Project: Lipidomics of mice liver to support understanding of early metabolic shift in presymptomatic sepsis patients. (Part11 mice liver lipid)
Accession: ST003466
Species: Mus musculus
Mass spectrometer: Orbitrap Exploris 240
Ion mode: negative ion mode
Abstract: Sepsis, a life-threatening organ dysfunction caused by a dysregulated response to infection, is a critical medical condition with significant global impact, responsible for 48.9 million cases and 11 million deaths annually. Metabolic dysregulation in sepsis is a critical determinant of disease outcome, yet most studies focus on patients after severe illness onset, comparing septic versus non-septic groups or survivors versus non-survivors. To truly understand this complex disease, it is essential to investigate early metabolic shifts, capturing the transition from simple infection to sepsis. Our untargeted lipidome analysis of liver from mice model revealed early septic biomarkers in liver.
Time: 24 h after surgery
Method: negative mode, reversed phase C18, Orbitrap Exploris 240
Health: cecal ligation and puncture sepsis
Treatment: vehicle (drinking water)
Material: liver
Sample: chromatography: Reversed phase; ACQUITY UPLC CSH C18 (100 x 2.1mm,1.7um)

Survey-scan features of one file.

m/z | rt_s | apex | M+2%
1482.054 | 506 | 9.0e4 | 41
922.494 | 506 | 8.1e4 | 38
200.859 | 506 | 7.6e4 | -
938.467 | 506 | 3.9e5 | -
1006.455 | 506 | 1.7e5 | 21
492.109 | 506 | 1.3e5 | -
902.496 | 506 | 1.3e5 | -
1068.426 | 506 | 1.1e5 | -
212.911 | 506 | 8.9e4 | -
892.471 | 507 | 9.0e4 | -
800.481 | 507 | 7.6e4 | -
215.868 | 508 | 2.8e5 | -
207.837 | 508 | 2.7e5 | -
217.866 | 508 | 1.9e5 | -
229.920 | 508 | 1.5e5 | -
504.135 | 508 | 1.3e5 | -
231.917 | 508 | 1.1e5 | -
263.889 | 508 | 9.6e4 | -
221.842 | 509 | 3.8e5 | -
261.892 | 509 | 1.7e5 | -
257.819 | 509 | 1.5e5 | -
255.822 | 509 | 1.5e5 | -
274.960 | 509 | 8.4e4 | -
223.840 | 509 | 7.7e4 | -
927.457 | 509 | 7.4e4 | -
866.591 | 510 | 8.6e4 | -
205.840 | 512 | 2.7e5 | -
209.834 | 512 | 1.0e5 | -
220.814 | 512 | 7.5e4 | -
576.863 | 513 | 7.3e4 | -
440.889 | 514 | 2.1e5 | -
378.918 | 514 | 1.3e5 | -
508.876 | 514 | 1.1e5 | -
502.859 | 515 | 9.9e4 | -
812.581 | 516 | 3.3e5 | -
748.528 | 518 | 1.4e5 | -
242.943 | 518 | 3.5e5 | -
894.481 | 518 | 1.7e5 | -
832.510 | 519 | 2.7e5 | 23
900.496 | 519 | 9.8e4 | -
878.591 | 520 | 4.9e5 | -
288.936 | 520 | 2.2e5 | -
434.872 | 520 | 1.2e5 | -
962.467 | 520 | 1.1e5 | 19
570.846 | 520 | 1.1e5 | -
752.523 | 521 | 1.6e5 | -
767.539 | 525 | 1.3e5 | -
806.546 | 525 | 9.6e4 | 27
709.551 | 525 | 9.2e4 | -
884.563 | 526 | 2.7e5 | 16
946.531 | 526 | 1.4e5 | -
200.859 | 527 | 1.0e5 | -
838.596 | 528 | 3.6e5 | 12
310.931 | 528 | 1.7e5 | -
248.900 | 528 | 1.0e5 | -
913.582 | 528 | 9.1e4 | 19
887.565 | 530 | 1.8e5 | -
294.885 | 530 | 1.0e5 | -
372.901 | 530 | 1.7e5 | -
790.499 | 533 | 2.8e5 | -
858.487 | 533 | 9.4e4 | -
211.949 | 533 | 8.2e4 | -
271.007 | 534 | 1.9e5 | -
920.457 | 534 | 9.7e4 | -
842.591 | 534 | 1.8e5 | -
852.471 | 534 | 1.6e5 | -
257.955 | 534 | 8.6e4 | -
494.245 | 535 | 3.3e5 | -
1066.514 | 535 | 1.8e5 | -
1145.526 | 535 | 1.8e5 | -
791.503 | 535 | 1.5e5 | -
1090.124 | 535 | 1.1e5 | -
1207.499 | 535 | 1.1e5 | -
922.578 | 535 | 1.0e5 | -
1020.519 | 535 | 9.7e4 | -
777.603 | 535 | 9.4e4 | -
1274.481 | 535 | 8.3e4 | -
1015.090 | 535 | 8.0e4 | -
1094.512 | 536 | 1.1e5 | -
1212.513 | 536 | 9.8e4 | -
1134.500 | 536 | 9.7e4 | -
1015.509 | 536 | 8.4e4 | -
1098.526 | 536 | 8.3e4 | -
1096.508 | 536 | 8.0e4 | -
998.525 | 536 | 2.5e5 | -
1024.523 | 536 | 1.2e5 | -
1160.498 | 536 | 8.6e4 | -
300.013 | 536 | 7.9e4 | -
1132.135 | 536 | 7.5e4 | -
1085.128 | 537 | 5.0e5 | 99
1015.569 | 537 | 4.3e5 | 12
1138.508 | 537 | 3.0e5 | -
993.575 | 537 | 2.1e5 | -
949.588 | 537 | 1.6e5 | -
1004.538 | 537 | 1.5e5 | 50
203.074 | 537 | 9.9e4 | -
1029.523 | 537 | 7.3e4 | -
931.557 | 538 | 3.5e5 | -
788.580 | 538 | 2.0e5 | -
878.681 | 538 | 2.0e5 | -
1206.496 | 538 | 1.9e5 | -
461.116 | 538 | 1.0e5 | -
1133.510 | 538 | 8.2e4 | -
936.550 | 538 | 4.0e5 | 46
895.582 | 538 | 3.5e5 | 26
1144.526 | 538 | 2.9e5 | -
491.359 | 538 | 2.8e5 | -
203.087 | 538 | 2.2e5 | -
951.233 | 538 | 1.6e5 | 80
201.071 | 538 | 9.7e4 | -
891.568 | 538 | 9.4e4 | -
535.288 | 538 | 8.0e4 | -
844.594 | 538 | 7.5e4 | -
1095.512 | 538 | 7.4e4 | -
962.553 | 539 | 4.3e5 | 29
992.571 | 539 | 3.3e5 | -
1139.511 | 539 | 1.6e5 | 24
1060.561 | 539 | 1.3e5 | -
1000.522 | 539 | 1.2e5 | -
1065.524 | 539 | 1.1e5 | -
1108.551 | 539 | 1.0e5 | -
952.529 | 539 | 9.8e4 | -
449.312 | 539 | 8.1e4 | -
219.652 | 539 | 8.1e4 | -
207.976 | 540 | 3.7e5 | -
1083.565 | 540 | 2.6e5 | -
1069.515 | 540 | 1.9e5 | -
1137.504 | 540 | 1.3e5 | -
687.496 | 540 | 1.3e5 | -
522.195 | 540 | 1.2e5 | -
950.521 | 540 | 8.6e4 | -
1199.476 | 540 | 7.5e4 | -
907.207 | 540 | 2.8e5 | 88
607.328 | 540 | 2.7e5 | -
1012.573 | 540 | 2.1e5 | -
1026.525 | 540 | 1.9e5 | 69
1082.555 | 540 | 1.6e5 | -
1092.508 | 540 | 1.4e5 | -
1014.505 | 540 | 1.3e5 | -
988.511 | 540 | 7.7e4 | -
981.114 | 540 | 7.4e4 | -
727.108 | 541 | 4.9e5 | 43
1030.538 | 541 | 2.0e5 | -
994.572 | 541 | 1.2e5 | -
203.082 | 541 | 1.2e5 | -
1061.562 | 541 | 8.8e4 | -
1025.158 | 542 | 2.9e5 | 106
1040.568 | 542 | 1.9e5 | -
1025.535 | 542 | 1.1e5 | -
1082.491 | 542 | 1.1e5 | -
1068.510 | 542 | 8.3e4 | -
953.124 | 543 | 1.3e5 | 82
205.988 | 543 | 8.7e4 | -
728.524 | 543 | 7.9e4 | -
750.535 | 544 | 1.0e5 | -
1213.519 | 544 | 7.6e4 | -
818.568 | 544 | 9.9e4 | -
1161.505 | 544 | 8.7e4 | -
1023.197 | 544 | 7.9e4 | -
820.511 | 545 | 1.5e5 | -
465.247 | 545 | 1.5e5 | -
882.481 | 546 | 8.3e4 | -
318.023 | 546 | 7.5e4 | -
846.547 | 546 | 4.8e5 | 14
908.517 | 546 | 2.7e5 | 17
830.523 | 546 | 8.6e4 | -
816.517 | 546 | 8.6e4 | -
976.505 | 547 | 1.6e5 | -
972.596 | 547 | 8.7e4 | -
249.978 | 548 | 3.4e5 | -
215.868 | 548 | 2.9e5 | -
207.837 | 548 | 2.3e5 | -
225.897 | 548 | 2.1e5 | -
261.892 | 548 | 1.3e5 | -
231.918 | 548 | 1.0e5 | -
209.834 | 548 | 9.4e4 | -
212.911 | 548 | 8.0e4 | -
838.558 | 548 | 1.7e5 | 22
914.535 | 548 | 1.2e5 | -
570.846 | 551 | 7.8e4 | -
242.943 | 552 | 3.1e5 | -
257.819 | 552 | 9.4e4 | -
248.900 | 552 | 8.9e4 | -
221.842 | 552 | 2.5e5 | -
288.936 | 552 | 2.2e5 | -
440.889 | 552 | 1.7e5 | -
310.931 | 552 | 1.5e5 | -
508.876 | 553 | 9.2e4 | -
502.859 | 553 | 8.8e4 | -
492.109 | 553 | 8.5e4 | -
378.918 | 553 | 1.1e5 | -
494.106 | 553 | 8.1e4 | -
372.901 | 554 | 1.6e5 | -
255.822 | 554 | 1.0e5 | -
274.960 | 554 | 9.1e4 | -
294.885 | 554 | 8.8e4 | -
341.049 | 555 | 4.4e5 | -
219.845 | 555 | 4.1e5 | -
204.974 | 555 | 2.2e5 | -
254.957 | 555 | 1.6e5 | -
313.054 | 555 | 1.0e5 | -
263.889 | 555 | 8.8e4 | -
205.840 | 557 | 2.1e5 | -
217.866 | 557 | 1.7e5 | -
229.921 | 557 | 1.6e5 | -
308.908 | 557 | 8.4e4 | -
854.591 | 558 | 4.7e5 | 17
790.539 | 558 | 3.6e5 | 16
252.997 | 559 | 2.7e5 | -
228.960 | 559 | 2.3e5 | -
774.543 | 559 | 1.1e5 | -
203.978 | 559 | 8.6e4 | -
1060.483 | 560 | 1.2e5 | -
565.281 | 560 | 1.0e5 | -
698.513 | 561 | 2.9e5 | 12
1122.452 | 561 | 7.7e4 | -
724.528 | 562 | 1.1e5 | -
995.502 | 563 | 1.7e5 | -
863.536 | 563 | 2.1e5 | -
1018.494 | 563 | 1.5e5 | -
888.537 | 564 | 4.3e5 | -
936.539 | 564 | 3.2e5 | -
1064.491 | 564 | 3.1e5 | -
1085.128 | 564 | 2.1e5 | -
966.550 | 564 | 1.9e5 | -
940.490 | 564 | 1.7e5 | -
942.557 | 564 | 1.4e5 | -
993.498 | 564 | 1.2e5 | -
1076.462 | 564 | 8.6e4 | -
1022.494 | 564 | 8.0e4 | -
1054.463 | 564 | 7.8e4 | -
918.555 | 565 | 3.4e5 | -
864.534 | 565 | 2.2e5 | -
1132.479 | 565 | 2.2e5 | -
1063.489 | 565 | 1.5e5 | -
950.509 | 565 | 1.2e5 | -
946.504 | 565 | 1.1e5 | -
932.520 | 565 | 7.5e4 | -
1086.129 | 565 | 2.6e5 | 56
953.507 | 565 | 1.7e5 | -
890.549 | 565 | 1.2e5 | -
201.147 | 565 | 7.4e4 | -
941.553 | 566 | 4.4e5 | -
924.510 | 566 | 2.7e5 | -
1034.537 | 566 | 1.2e5 | -
1019.503 | 566 | 1.2e5 | 83
1048.514 | 566 | 9.0e4 | 50
821.565 | 567 | 4.2e5 | -
857.541 | 567 | 2.8e5 | -
822.153 | 567 | 8.8e4 | -
862.534 | 567 | 5.0e5 | -
1070.508 | 567 | 3.7e5 | -
889.545 | 567 | 2.8e5 | -
729.107 | 567 | 2.4e5 | 18
804.497 | 567 | 2.2e5 | -
956.523 | 567 | 2.1e5 | -
797.550 | 567 | 2.0e5 | -
1065.495 | 567 | 1.7e5 | -
954.504 | 567 | 1.5e5 | -
1008.474 | 567 | 1.3e5 | -
1133.483 | 567 | 1.2e5 | -
1086.481 | 567 | 1.1e5 | 66
987.547 | 567 | 1.1e5 | -
817.553 | 567 | 8.4e4 | -
914.494 | 567 | 8.4e4 | -
908.208 | 568 | 2.8e5 | -
909.206 | 568 | 2.6e5 | 36
919.558 | 568 | 2.0e5 | -
744.552 | 568 | 1.6e5 | -
842.591 | 568 | 1.2e5 | -
865.536 | 568 | 9.5e4 | -
1024.511 | 568 | 9.1e4 | -
992.494 | 569 | 2.1e5 | -
1200.467 | 569 | 1.3e5 | -
933.215 | 569 | 1.0e5 | -
222.985 | 569 | 8.7e4 | -
727.108 | 569 | 4.3e5 | -
930.520 | 569 | 2.0e5 | -
876.146 | 569 | 1.0e5 | 39
907.207 | 570 | 3.5e5 | -
921.151 | 570 | 1.6e5 | -
818.567 | 570 | 1.1e5 | -
1072.514 | 570 | 7.8e4 | -
943.183 | 570 | 1.9e5 | -
980.133 | 570 | 1.6e5 | 101
923.149 | 570 | 1.1e5 | 29
972.106 | 570 | 1.0e5 | 48
977.170 | 570 | 1.0e5 | 78
970.107 | 570 | 9.5e4 | -
935.214 | 570 | 8.2e4 | 43
889.197 | 570 | 8.2e4 | 85
945.182 | 571 | 2.2e5 | 39
827.629 | 571 | 1.1e5 | -
1021.199 | 572 | 2.1e5 | 95
440.888 | 572 | 1.3e5 | -
875.145 | 572 | 1.0e5 | -
922.150 | 572 | 1.2e5 | -
913.582 | 572 | 8.8e4 | -
970.203 | 572 | 8.1e4 | -
750.542 | 573 | 8.6e4 | -
219.845 | 575 | 4.1e5 | -
983.225 | 575 | 8.1e4 | -
981.226 | 575 | 7.4e4 | -
215.868 | 576 | 4.5e5 | -
696.486 | 576 | 3.9e5 | -
205.988 | 576 | 3.8e5 | -
1041.524 | 576 | 3.4e5 | -
271.921 | 576 | 3.2e5 | -
229.921 | 576 | 3.1e5 | -
512.166 | 576 | 3.1e5 | -
217.866 | 576 | 2.8e5 | -
221.842 | 576 | 2.8e5 | -
229.874 | 576 | 2.6e5 | -
977.470 | 576 | 2.6e5 | -
299.919 | 576 | 2.5e5 | -
502.137 | 576 | 2.4e5 | -
239.903 | 576 | 2.4e5 | -
522.195 | 576 | 2.1e5 | -
421.226 | 576 | 2.0e5 | -
231.918 | 576 | 1.9e5 | -
227.894 | 576 | 1.8e5 | -
991.508 | 576 | 1.6e5 | -
261.892 | 576 | 1.5e5 | -
504.135 | 576 | 1.4e5 | -
281.950 | 576 | 1.3e5 | -
255.822 | 576 | 1.0e5 | -
263.889 | 576 | 1.0e5 | -
766.539 | 576 | 3.4e5 | -
608.507 | 576 | 1.7e5 | -
595.487 | 577 | 4.5e5 | -
624.479 | 577 | 1.3e5 | -
622.524 | 577 | 1.1e5 | -
801.127 | 577 | 7.7e4 | -
845.566 | 578 | 3.7e5 | -
536.504 | 578 | 3.4e5 | -
935.464 | 578 | 1.2e5 | -
714.515 | 578 | 1.0e5 | -
1058.553 | 578 | 9.8e4 | -
976.522 | 578 | 7.7e4 | -
981.467 | 578 | 7.5e4 | -
907.558 | 578 | 2.5e5 | -
1114.507 | 578 | 1.9e5 | -
767.542 | 578 | 1.8e5 | -
788.544 | 578 | 1.2e5 | -
676.520 | 578 | 1.1e5 | -
972.508 | 578 | 1.1e5 | -
1037.563 | 578 | 9.5e4 | -
1028.160 | 578 | 8.5e4 | -
626.536 | 578 | 7.8e4 | -
1007.546 | 578 | 7.7e4 | -
990.566 | 579 | 4.5e5 | -
203.087 | 579 | 3.3e5 | -
1328.050 | 579 | 2.9e5 | 44
621.521 | 579 | 2.6e5 | -
904.519 | 579 | 2.2e5 | -
201.071 | 579 | 1.5e5 | -
928.524 | 579 | 1.3e5 | -
895.154 | 579 | 9.9e4 | -
876.511 | 579 | 8.3e4 | -
938.553 | 580 | 2.4e5 | -
537.507 | 580 | 1.5e5 | -
913.554 | 580 | 1.2e5 | -
916.485 | 580 | 8.1e4 | -
1060.570 | 580 | 7.7e4 | -
906.556 | 580 | 3.6e5 | -
1088.127 | 580 | 1.8e5 | -
847.564 | 580 | 1.8e5 | -
889.509 | 580 | 1.6e5 | -
939.470 | 580 | 1.5e5 | -
1016.569 | 580 | 1.3e5 | -
908.558 | 580 | 8.0e4 | -
830.539 | 580 | 7.3e4 | -
491.359 | 581 | 3.4e5 | -
203.074 | 581 | 1.6e5 | -
1013.089 | 581 | 1.3e5 | -
988.569 | 581 | 1.3e5 | -
855.510 | 581 | 9.8e4 | -
594.123 | 581 | 9.1e4 | -
1000.524 | 581 | 8.9e4 | -
1090.125 | 581 | 8.0e4 | -
1014.089 | 582 | 1.5e5 | 53
855.701 | 582 | 1.1e5 | -
743.138 | 582 | 9.3e4 | -
449.312 | 582 | 8.4e4 | -
951.233 | 582 | 7.4e4 | -
1085.129 | 582 | 2.8e5 | 93
874.500 | 582 | 2.3e5 | -
858.603 | 582 | 2.2e5 | -
968.571 | 582 | 2.1e5 | 39
849.501 | 582 | 1.3e5 | -
1059.566 | 582 | 1.2e5 | -
915.553 | 582 | 8.2e4 | -
871.581 | 583 | 3.0e5 | -
924.517 | 583 | 2.3e5 | -
791.447 | 583 | 1.3e5 | -
492.361 | 583 | 1.2e5 | -
942.486 | 583 | 1.0e5 | -
877.215 | 583 | 9.0e4 | -
926.514 | 584 | 4.4e5 | -
888.505 | 584 | 3.4e5 | -
